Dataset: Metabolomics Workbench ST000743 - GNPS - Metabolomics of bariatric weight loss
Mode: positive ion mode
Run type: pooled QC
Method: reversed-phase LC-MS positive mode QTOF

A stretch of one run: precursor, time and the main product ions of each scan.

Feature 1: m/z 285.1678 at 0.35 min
Ion m/z	Height
179.0344	999
177.0373	624
71.0361	307
267.1067	217
88.0613	216
243.1077	188
225.0957	148
142.0835	107
207.1040	98
73.0337	84

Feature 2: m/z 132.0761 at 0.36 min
Ion m/z	Height
132.0729	999
90.0528	387
86.0940	112
114.0618	39
69.0687	16

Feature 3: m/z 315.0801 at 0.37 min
Ion m/z	Height
150.9761	999
114.8929	870
112.8957	452
315.0843	429
256.8510	242
232.8074	197
116.8910	180
269.1251	164
254.8574	149
287.1445	138

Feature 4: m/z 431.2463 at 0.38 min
Ion m/z	Height
234.9164	999
332.8943	927
136.9398	807

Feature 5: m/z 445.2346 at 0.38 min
Ion m/z	Height
346.9327	999
166.9503	761
280.8970	654
112.8957	542
114.8933	494
136.9399	370
294.8745	341
249.0285	324
316.9235	318
116.8893	306

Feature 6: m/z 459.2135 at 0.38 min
Ion m/z	Height
294.8736	999
114.8927	564
278.9000	291
112.8952	180
136.9392	151
376.9334	114
300.9453	61
459.2088	59
218.9441	52
138.9373	50

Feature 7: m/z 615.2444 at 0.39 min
Ion m/z	Height
615.2529	999
597.2392	236
516.8640	185
294.8720	133
334.8927	123
292.8750	116
136.9389	114
318.9185	112
516.6730	111
315.1325	102

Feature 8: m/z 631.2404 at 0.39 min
Ion m/z	Height
299.1402	999
532.8137	855
292.8743	638
294.8709	528
513.2122	487
112.8957	424
136.9401	398
450.8036	348
234.9184	340
302.9437	335

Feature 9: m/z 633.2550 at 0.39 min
Ion m/z	Height
633.2612	999
294.8727	126
292.8767	125
234.9164	124
316.9217	111
136.9386	102
299.1452	97
112.8950	90
114.8922	70
308.8504	66

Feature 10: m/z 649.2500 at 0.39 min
Ion m/z	Height
649.2472	999
292.8752	269
294.8756	254
551.2006	191
550.7858	173
136.9397	149
299.1410	140
551.2244	140
218.9431	120
112.8962	111

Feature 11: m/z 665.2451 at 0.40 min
Ion m/z	Height
292.8754	999
566.7661	983
567.3094	777
605.2461	747
136.9404	630
564.9268	562
316.9226	559
294.8722	503
647.2432	501
310.8485	399

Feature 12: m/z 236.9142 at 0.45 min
Ion m/z	Height
138.9381	999
136.9398	516
236.9158	435
176.8751	63
